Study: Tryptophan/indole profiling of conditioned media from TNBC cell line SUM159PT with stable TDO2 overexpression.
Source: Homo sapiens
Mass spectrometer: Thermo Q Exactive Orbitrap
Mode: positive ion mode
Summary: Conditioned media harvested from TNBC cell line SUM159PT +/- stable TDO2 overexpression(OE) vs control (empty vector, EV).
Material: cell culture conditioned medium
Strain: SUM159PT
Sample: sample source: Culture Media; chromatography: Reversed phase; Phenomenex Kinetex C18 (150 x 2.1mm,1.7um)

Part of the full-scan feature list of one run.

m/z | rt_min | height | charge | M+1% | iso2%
222.052 | 1.06 | 3.8e5 | - | - | -
241.058 | 1.06 | 3.3e5 | - | - | -
244.034 | 1.06 | 1.5e5 | - | - | -
180.032 | 1.06 | 3.9e4 | - | - | -
122.071 | 1.06 | 1.8e4 | - | - | -
215.139 | 1.07 | 1.1e5 | - | - | -
330.129 | 1.07 | 1.1e5 | - | - | -
265.085 | 1.07 | 5.4e4 | - | - | -
261.144 | 1.08 | 2.3e5 | - | - | -
229.154 | 1.08 | 9.5e4 | - | - | -
189.123 | 1.08 | 8.6e4 | - | - | -
367.991 | 1.08 | 4.2e4 | - | - | -
257.112 | 1.08 | 4.0e4 | - | - | -
174.112 | 1.08 | 3.4e4 | - | - | -
87.080 | 1.08 | 2.1e4 | - | - | -
133.975 | 1.08 | 1.7e4 | - | - | -
85.076 | 1.08 | 4.4e5 | - | - | -
346.009 | 1.08 | 4.0e5 | 1 | 13 | -
127.050 | 1.08 | 1.1e5 | - | - | -
113.107 | 1.08 | 2.6e4 | - | - | -
381.985 | 1.08 | 2.4e4 | - | - | -
131.070 | 1.08 | 2.2e4 | - | - | -
312.020 | 1.08 | 1.7e4 | - | - | -
136.112 | 1.08 | 1.6e4 | - | - | -
118.032 | 1.08 | 1.5e4 | - | - | -
127.112 | 1.08 | 1.4e4 | - | - | -
174.055 | 1.09 | 7.8e4 | - | - | -
191.978 | 1.09 | 1.4e4 | - | - | -
129.066 | 1.10 | 3.9e5 | - | - | -
279.100 | 1.10 | 1.3e5 | - | - | -
83.536 | 1.10 | 9.8e4 | - | - | -
127.075 | 1.10 | 4.0e4 | - | - | -
112.520 | 1.10 | 1.8e4 | - | - | -
233.149 | 1.10 | 2.4e5 | - | - | -
191.139 | 1.10 | 1.4e5 | - | - | -
128.070 | 1.10 | 1.1e5 | - | - | -
184.060 | 1.10 | 6.7e4 | - | - | -
131.534 | 1.10 | 5.8e4 | - | - | -
219.079 | 1.10 | 5.8e4 | - | - | -
212.091 | 1.10 | 5.7e4 | - | - | -
130.533 | 1.10 | 3.9e4 | - | - | -
168.063 | 1.11 | 4.9e5 | - | - | -
180.088 | 1.11 | 4.5e5 | - | - | -
302.019 | 1.11 | 2.0e4 | - | - | -
221.092 | 1.12 | 2.5e5 | - | - | -
203.081 | 1.12 | 1.0e5 | - | - | -
293.097 | 1.12 | 9.7e4 | - | - | -
264.053 | 1.12 | 5.9e4 | - | - | -
154.061 | 1.12 | 5.7e4 | - | - | -
102.030 | 1.12 | 1.6e4 | - | - | -
128.082 | 1.12 | 1.6e4 | - | - | -
141.102 | 1.12 | 1.4e4 | - | - | -
203.139 | 1.12 | 1.3e5 | - | - | -
212.103 | 1.12 | 5.8e4 | - | - | -
223.074 | 1.12 | 2.2e4 | - | - | -
103.032 | 1.12 | 2.1e4 | - | - | -
156.023 | 1.12 | 1.6e4 | - | - | -
151.096 | 1.13 | 3.1e5 | - | - | -
376.060 | 1.13 | 1.1e5 | - | - | -
371.019 | 1.13 | 1.0e5 | 1 | 13 | -
196.154 | 1.13 | 9.0e4 | - | - | -
168.123 | 1.13 | 7.0e4 | - | - | -
217.105 | 1.13 | 2.8e4 | - | - | -
185.023 | 1.13 | 1.9e4 | - | - | -
194.096 | 1.13 | 1.7e4 | - | - | -
313.015 | 1.13 | 1.3e4 | - | - | -
296.123 | 1.14 | 1.7e5 | - | - | -
232.980 | 1.14 | 5.0e4 | - | - | -
162.058 | 1.14 | 5.0e4 | - | - | -
204.026 | 1.14 | 3.5e4 | - | - | -
159.149 | 1.14 | 3.1e4 | - | - | -
245.149 | 1.14 | 2.1e5 | - | - | -
110.522 | 1.14 | 1.9e5 | - | - | -
189.123 | 1.14 | 1.7e5 | - | - | -
180.990 | 1.14 | 5.6e4 | - | - | -
116.053 | 1.14 | 5.3e4 | - | - | -
124.041 | 1.14 | 3.7e4 | - | - | -
344.013 | 1.14 | 2.8e4 | - | - | -
171.959 | 1.14 | 2.2e4 | - | - | -
157.086 | 1.14 | 2.2e4 | - | - | -
193.989 | 1.14 | 1.8e4 | - | - | -
209.153 | 1.14 | 1.7e4 | - | - | -
171.005 | 1.14 | 1.5e4 | - | - | -
139.098 | 1.14 | 1.5e4 | - | - | -
83.064 | 1.14 | 1.3e4 | - | - | -
212.074 | 1.15 | 5.8e4 | - | - | -
224.011 | 1.15 | 5.6e4 | - | - | -
365.883 | 1.15 | 1.7e4 | - | - | -
312.019 | 1.15 | 1.6e4 | - | - | -
168.989 | 1.15 | 1.6e4 | - | - | -
118.090 | 1.15 | 1.3e4 | - | - | -
164.930 | 1.16 | 1.4e4 | - | - | -
130.008 | 1.16 | 4.1e5 | - | - | -
110.522 | 1.16 | 2.0e5 | - | - | -
97.514 | 1.16 | 1.6e5 | - | - | -
148.097 | 1.16 | 2.0e4 | - | - | -
354.041 | 1.16 | 1.7e4 | - | - | -
90.008 | 1.16 | 1.6e4 | - | - | -
101.509 | 1.16 | 1.5e4 | - | - | -
122.547 | 1.17 | 4.8e5 | - | - | -
